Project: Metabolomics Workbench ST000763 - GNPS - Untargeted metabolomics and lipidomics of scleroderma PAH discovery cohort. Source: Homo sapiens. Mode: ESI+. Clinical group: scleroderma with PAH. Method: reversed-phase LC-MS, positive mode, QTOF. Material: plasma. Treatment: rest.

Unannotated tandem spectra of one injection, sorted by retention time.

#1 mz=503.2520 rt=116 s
119.0841;38
129.0734;33
171.1194;68
175.0186;46
229.0000;35
231.0775;27
257.0596;89
283.1075;29
313.1203;340
369.1786;145
369.1998;34
435.1555;49
447.1965;260
503.2560;999

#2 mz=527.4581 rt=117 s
89.0605;246
90.0632;50
133.0857;406
134.0889;105
177.1119;166
178.1147;79
239.1481;56
283.1759;70
327.1999;998
328.2054;999
454.1288;87
510.1902;290
510.4108;440

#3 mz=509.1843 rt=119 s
104.1087;36
175.0191;59
223.0507;325
271.2004;50
279.1122;38
279.1269;38
379.1003;34
380.1039;63
397.0510;77
397.0650;83
436.1709;49
453.1191;468
492.2258;286
509.1868;999

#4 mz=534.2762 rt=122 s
244.9973;48
321.0288;89
335.1794;47
377.0912;159
433.1544;999
489.2169;46
534.2709;611

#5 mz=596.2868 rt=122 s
88.0779;165
88.1135;242
104.1111;10
467.2002;31
509.1957;22
536.2283;22
596.2786;999

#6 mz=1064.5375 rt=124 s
531.2744;129
576.3253;999
1064.5288;115

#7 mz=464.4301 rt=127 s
88.1123;283
171.1383;781
292.2994;999
303.1912;65
310.3121;662
390.2693;223
393.3123;74
411.3267;76
429.3355;292
446.2747;89
446.2991;724
447.1197;79
447.3270;348

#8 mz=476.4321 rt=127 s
100.1128;201
195.1205;42
295.1973;285
296.1988;493
314.2111;25
355.2105;42
356.2133;180
377.3326;28
416.2341;39
416.2686;37
416.2888;24
441.3278;20
476.4317;999

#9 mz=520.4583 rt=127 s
83.0908;9
100.1135;166
104.1077;12
184.0744;36
239.1517;9
313.1184;23
421.3580;22
447.1813;23
447.1978;22
460.2029;9
502.3805;20
503.2567;85
503.3192;13
520.4565;999

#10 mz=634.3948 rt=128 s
100.1107;36
102.1293;29
103.0888;46
119.0843;57
414.2007;22
531.2633;43
532.2725;64
535.2933;86
573.4095;22
574.4216;184
593.1895;43
593.2070;91
617.1824;62
634.3876;999

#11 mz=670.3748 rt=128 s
139.1218;115
140.0679;254
140.1201;122
182.1252;73
182.1650;124
182.1729;73
354.2236;82
555.3592;64
555.3922;999
617.1851;108
617.2142;54
653.2045;83

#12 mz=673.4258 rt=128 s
133.0892;187
143.1179;325
143.1549;999
177.1111;117
295.1946;126
296.2014;248
459.2756;341
460.2832;639
490.3655;86
553.2436;127
553.4495;127
612.4865;86
613.3141;172
673.4222;462
